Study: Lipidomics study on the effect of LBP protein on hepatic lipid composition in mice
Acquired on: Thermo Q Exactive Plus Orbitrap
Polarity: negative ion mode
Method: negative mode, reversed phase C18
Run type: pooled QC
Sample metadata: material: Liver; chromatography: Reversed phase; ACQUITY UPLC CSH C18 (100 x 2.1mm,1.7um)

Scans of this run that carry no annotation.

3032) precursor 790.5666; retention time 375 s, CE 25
mz: [81.650,92.147,159.025,206.534,226.541,301.219,790.567]
RelativeIntensity: [27,24,28,28,70,77,1000]

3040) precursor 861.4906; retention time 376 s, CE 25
mz: [110.944,152.994,259.241,277.122,279.120,279.233,301.213,301.248,303.233,414.102,448.098,793.503,801.538]
RelativeIntensity: [26,29,35,34,30,1000,40,27,983,23,26,907,24]

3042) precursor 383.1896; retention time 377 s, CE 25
mz: [99.924,115.919,116.928,117.935,197.232,301.224,371.187,383.189]
RelativeIntensity: [97,56,210,18,16,23,41,1000]

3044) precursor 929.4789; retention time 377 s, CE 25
mz: [152.995,168.889,279.233,301.228,303.233,793.503,885.529]
RelativeIntensity: [95,52,873,87,849,1000,54]

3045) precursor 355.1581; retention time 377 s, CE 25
mz: [78.997,99.925,115.920,116.927,138.049,226.852,226.878,301.205,301.239,355.158]
RelativeIntensity: [34,100,44,195,32,67,65,43,50,1000]

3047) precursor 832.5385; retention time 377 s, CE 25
mz: [106.977,301.212,491.093,713.161,764.551]
RelativeIntensity: [47,48,47,47,1000]

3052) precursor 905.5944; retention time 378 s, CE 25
mz: [110.946,144.909,144.923,146.082,217.119,277.123,301.209,448.071,481.970,598.478,599.468,658.485,748.207,859.588]
RelativeIntensity: [36,32,25,91,71,1000,64,26,25,38,66,83,28,56]

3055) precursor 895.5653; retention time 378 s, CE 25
mz: [99.939,169.202,277.123,301.236,367.199,379.420,538.373,658.487,859.596,871.268,882.337,895.568]
RelativeIntensity: [90,108,1000,304,94,97,127,254,119,119,106,512]

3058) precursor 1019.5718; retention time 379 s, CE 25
mz: [83.099,104.969,115.920,158.974,177.983,401.392,867.521]
RelativeIntensity: [73,78,1000,982,71,73,92]

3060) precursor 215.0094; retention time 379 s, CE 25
mz: [214.960,215.009,215.048,215.058,215.127]
RelativeIntensity: [8,1000,6,6,10]

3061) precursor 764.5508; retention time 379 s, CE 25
mz: [84.949,84.955,191.132,301.200,301.237,764.551]
RelativeIntensity: [34,8,13,8,10,1000]

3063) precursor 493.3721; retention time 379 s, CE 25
mz: [133.066,137.960,167.882,229.975,447.236,465.246,493.372]
RelativeIntensity: [7,6,6,8,9,13,1000]

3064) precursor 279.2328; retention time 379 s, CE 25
mz: [243.061,279.233]
RelativeIntensity: [18,1000]

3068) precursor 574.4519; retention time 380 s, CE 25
mz: [301.213,574.451]
RelativeIntensity: [5,1000]

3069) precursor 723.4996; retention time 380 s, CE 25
mz: [115.920,158.975,193.162,195.106,326.257,424.916,500.779]
RelativeIntensity: [1000,873,53,55,64,62,60]

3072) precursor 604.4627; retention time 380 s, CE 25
mz: [151.113,301.207,301.245,350.236,604.462]
RelativeIntensity: [12,26,17,25,1000]

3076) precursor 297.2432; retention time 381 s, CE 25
mz: [227.084,297.243]
RelativeIntensity: [94,1000]

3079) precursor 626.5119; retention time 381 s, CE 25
mz: [110.943,206.148,301.233]
RelativeIntensity: [593,532,1000]

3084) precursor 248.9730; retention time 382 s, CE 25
mz: [112.985,154.973,248.973]
RelativeIntensity: [33,8,1000]

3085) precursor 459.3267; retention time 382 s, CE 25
mz: [101.982,114.837,230.282,301.229,459.327]
RelativeIntensity: [6,7,7,8,1000]

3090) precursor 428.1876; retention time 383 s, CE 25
mz: [99.925,115.920,228.165,301.224,332.852,383.189]
RelativeIntensity: [1000,866,556,429,269,833]

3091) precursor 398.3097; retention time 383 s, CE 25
mz: [99.925,116.928,127.870,129.122,188.774,192.996]
RelativeIntensity: [1000,246,187,219,180,193]

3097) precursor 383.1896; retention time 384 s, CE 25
mz: [99.925,100.925,101.924,112.915,115.919,116.927,226.786,301.214,371.191,383.189]
RelativeIntensity: [107,32,21,21,43,195,23,86,27,1000]

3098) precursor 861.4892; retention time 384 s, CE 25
mz: [279.233,281.249,301.220,303.233,793.501]
RelativeIntensity: [739,232,350,686,1000]

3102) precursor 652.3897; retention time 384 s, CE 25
mz: [93.909,115.920,132.172,133.901,158.975,316.176]
RelativeIntensity: [311,972,261,269,1000,279]

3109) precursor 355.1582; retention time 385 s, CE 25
mz: [115.920,116.928,226.854,226.877,301.207,301.239,355.158]
RelativeIntensity: [63,250,106,33,42,43,1000]

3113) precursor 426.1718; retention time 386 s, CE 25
mz: [99.925,115.919,116.928,168.051,237.088,381.175,400.231,409.933]
RelativeIntensity: [1000,805,548,419,436,889,579,415]

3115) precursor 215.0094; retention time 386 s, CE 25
mz: [215.009,215.048,215.058,215.127]
RelativeIntensity: [1000,5,9,10]

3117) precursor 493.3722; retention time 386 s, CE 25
mz: [143.098,228.235,301.224,460.869,486.500,493.372]
RelativeIntensity: [5,5,14,5,5,1000]

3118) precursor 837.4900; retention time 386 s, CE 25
mz: [279.233,769.503]
RelativeIntensity: [1000,480]

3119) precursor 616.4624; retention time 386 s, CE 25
mz: [236.004,301.226,308.261,350.237,616.462]
RelativeIntensity: [18,48,19,896,1000]

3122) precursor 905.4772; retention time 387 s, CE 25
mz: [79.956,152.995,168.043,193.020,223.001,241.011,277.122,279.233,297.037,301.222,303.232,439.224,451.209,489.264,601.279,769.502,837.498,862.863]
RelativeIntensity: [25,96,28,24,39,202,68,1000,38,29,389,84,27,29,122,661,26,24]

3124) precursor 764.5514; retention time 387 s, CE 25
mz: [84.950,115.919,121.960,208.862,590.777,764.551]
RelativeIntensity: [33,24,19,21,23,1000]

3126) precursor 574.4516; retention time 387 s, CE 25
mz: [301.218,574.452]
RelativeIntensity: [11,1000]

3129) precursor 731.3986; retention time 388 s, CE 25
mz: [78.090,82.061,100.932,105.849,115.920,156.980,158.975,161.085,301.218,305.002,504.962,625.180,687.522,718.378]
RelativeIntensity: [25,24,55,27,1000,29,865,24,37,24,28,30,42,32]

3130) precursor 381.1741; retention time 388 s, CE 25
mz: [99.924,101.937,115.920,116.927,226.836,301.210,301.245,326.102,337.186,363.735,381.173]
RelativeIntensity: [121,27,38,212,94,47,40,32,33,30,1000]

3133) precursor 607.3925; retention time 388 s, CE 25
mz: [96.959,273.780,277.123,301.201,301.238,343.888,607.384]
RelativeIntensity: [67,60,1000,128,122,74,89]

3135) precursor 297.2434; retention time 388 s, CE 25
mz: [196.795,297.243]
RelativeIntensity: [36,1000]

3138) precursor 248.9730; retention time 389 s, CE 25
mz: [112.985,154.973,248.973]
RelativeIntensity: [31,9,1000]

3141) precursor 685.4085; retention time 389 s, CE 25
mz: [112.985]
RelativeIntensity: [1000]

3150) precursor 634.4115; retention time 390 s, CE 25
mz: [168.051,219.091,277.123,278.125,301.228,491.827]
RelativeIntensity: [252,261,1000,508,278,262]

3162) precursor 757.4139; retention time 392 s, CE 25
mz: [100.932,115.920,158.975,176.882,229.098,301.228]
RelativeIntensity: [75,1000,950,26,54,37]

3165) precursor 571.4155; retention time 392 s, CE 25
mz: [105.062,128.071,130.032,146.081,147.059,162.042,217.119,259.111,276.046,277.123,283.979,311.295,558.884,571.416]
RelativeIntensity: [40,121,292,143,39,46,102,267,36,1000,37,808,54,50]

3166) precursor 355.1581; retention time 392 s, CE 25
mz: [99.925,115.920,116.927,121.948,226.924,226.947,301.213,301.247,343.159,355.158]
RelativeIntensity: [75,54,256,40,44,111,94,47,49,1000]

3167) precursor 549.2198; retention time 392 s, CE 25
mz: [144.898,145.042,168.054,195.993,301.224,379.992,503.215]
RelativeIntensity: [434,474,517,432,1000,416,717]

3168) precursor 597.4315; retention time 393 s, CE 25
mz: [128.071,130.032,146.081,168.132,217.119,254.944,259.112,277.123,337.266,337.311,396.332,413.994,492.835,597.435]
RelativeIntensity: [104,198,99,35,102,37,180,1000,26,680,63,42,33,46]

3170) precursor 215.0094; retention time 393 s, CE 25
mz: [214.960,215.009,215.048,215.059,215.128]
RelativeIntensity: [8,1000,6,7,9]

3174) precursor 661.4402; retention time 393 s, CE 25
mz: [89.023,167.993,301.226,320.005,661.439]
RelativeIntensity: [11,8,15,8,1000]

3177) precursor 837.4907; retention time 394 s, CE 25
mz: [87.996,152.995,254.775,279.233,281.248,301.232,622.675,769.503]
RelativeIntensity: [23,30,23,1000,40,51,24,589]

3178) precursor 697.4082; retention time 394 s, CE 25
mz: [112.985,135.888,178.219,263.995,301.221,360.105]
RelativeIntensity: [1000,29,33,38,108,37]

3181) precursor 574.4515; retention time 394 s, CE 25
mz: [574.234,574.451,574.664]
RelativeIntensity: [5,1000,6]

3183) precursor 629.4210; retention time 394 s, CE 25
mz: [229.984,277.123,303.349,323.295,612.098]
RelativeIntensity: [232,1000,209,379,197]

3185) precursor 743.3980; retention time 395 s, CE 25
mz: [100.933,115.920,158.975,241.099,253.216,277.217,279.233,301.240,602.507]
RelativeIntensity: [82,1000,960,31,61,50,71,69,38]

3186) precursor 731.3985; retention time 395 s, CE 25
mz: [76.101,115.920,158.975,343.100,519.511,589.150]
RelativeIntensity: [69,1000,924,63,67,63]

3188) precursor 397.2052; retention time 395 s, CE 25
mz: [99.924,115.919,116.927,138.855,146.922,192.928,205.154,301.203,301.243,397.205]
RelativeIntensity: [31,46,165,17,36,32,17,37,36,1000]

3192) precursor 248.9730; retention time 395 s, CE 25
mz: [112.985,154.973,248.973]
RelativeIntensity: [40,11,1000]

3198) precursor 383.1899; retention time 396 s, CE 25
mz: [99.925,110.940,115.920,116.928,226.782,301.218,383.189]
RelativeIntensity: [93,50,47,202,87,88,1000]

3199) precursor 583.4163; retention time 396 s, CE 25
mz: [96.008,128.071,130.032,150.995,231.851,259.111,277.122,301.204,301.237,323.295,382.314]
RelativeIntensity: [90,89,163,91,99,210,857,117,152,1000,104]

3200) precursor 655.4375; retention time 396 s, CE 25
mz: [180.031,277.123,301.224,349.314,408.338,549.642]
RelativeIntensity: [96,1000,427,202,129,115]

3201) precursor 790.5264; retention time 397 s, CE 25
mz: [144.914,176.969,255.233,267.197,299.006,415.240,480.312,728.307,730.500]
RelativeIntensity: [125,102,346,1000,113,134,283,136,634]

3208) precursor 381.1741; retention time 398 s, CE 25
mz: [99.924,110.946,115.920,116.928,301.216,369.175,381.173]
RelativeIntensity: [103,30,50,200,59,40,1000]

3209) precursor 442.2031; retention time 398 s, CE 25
mz: [86.933,99.925,106.035,115.920,144.922,168.054,200.041,227.084,301.220,397.204]
RelativeIntensity: [250,843,276,902,423,382,247,914,487,1000]

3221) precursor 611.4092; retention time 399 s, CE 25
mz: [199.938,243.847,301.230,370.998,586.779]
RelativeIntensity: [273,258,1000,289,278]

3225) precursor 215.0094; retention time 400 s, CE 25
mz: [214.959,215.009,215.048,215.057,215.127]
RelativeIntensity: [7,1000,7,7,8]

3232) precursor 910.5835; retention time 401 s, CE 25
mz: [112.985,212.200,277.125,283.264,297.225,301.231,341.213,768.749,832.552,850.558,851.331]
RelativeIntensity: [219,115,181,1000,139,315,370,120,205,117,120]

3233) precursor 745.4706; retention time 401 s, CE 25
mz: [115.919,144.891,151.990,158.976,170.991,281.248,301.214,422.483,429.331,634.235,699.465]
RelativeIntensity: [169,151,135,160,133,455,456,142,171,133,1000]

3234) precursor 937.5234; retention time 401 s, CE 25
mz: [82.054,88.002,235.836,236.072,283.243,327.232,329.249,331.263,503.756,869.537]
RelativeIntensity: [125,110,112,107,146,570,197,769,110,1000]

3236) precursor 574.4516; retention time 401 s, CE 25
mz: [574.451,574.666]
RelativeIntensity: [1000,7]

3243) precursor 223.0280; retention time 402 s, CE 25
mz: [162.892,179.070,179.107,181.122,190.888,223.028]
RelativeIntensity: [68,63,95,86,48,1000]

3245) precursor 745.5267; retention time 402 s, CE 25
mz: [96.029,257.094,376.722,447.352,699.464]
RelativeIntensity: [312,311,342,366,1000]

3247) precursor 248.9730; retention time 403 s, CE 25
mz: [112.985,154.972,248.973]
RelativeIntensity: [32,9,1000]

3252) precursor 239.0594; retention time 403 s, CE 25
mz: [102.956,154.062,154.819,167.142,195.100,195.138,211.168,219.141,223.028,239.057]
RelativeIntensity: [135,55,52,53,51,326,48,45,1000,67]

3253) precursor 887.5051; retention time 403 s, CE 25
mz: [144.897,168.057,226.857,279.233,285.259,301.224,303.234,305.250,329.248,819.516]
RelativeIntensity: [56,71,191,1000,162,104,86,77,792,946]

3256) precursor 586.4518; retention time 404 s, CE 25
mz: [79.838,84.452,104.749,125.219,126.414,159.492,169.153,169.363,242.511,260.340,586.452]
RelativeIntensity: [26,24,25,27,27,28,24,26,29,27,1000]
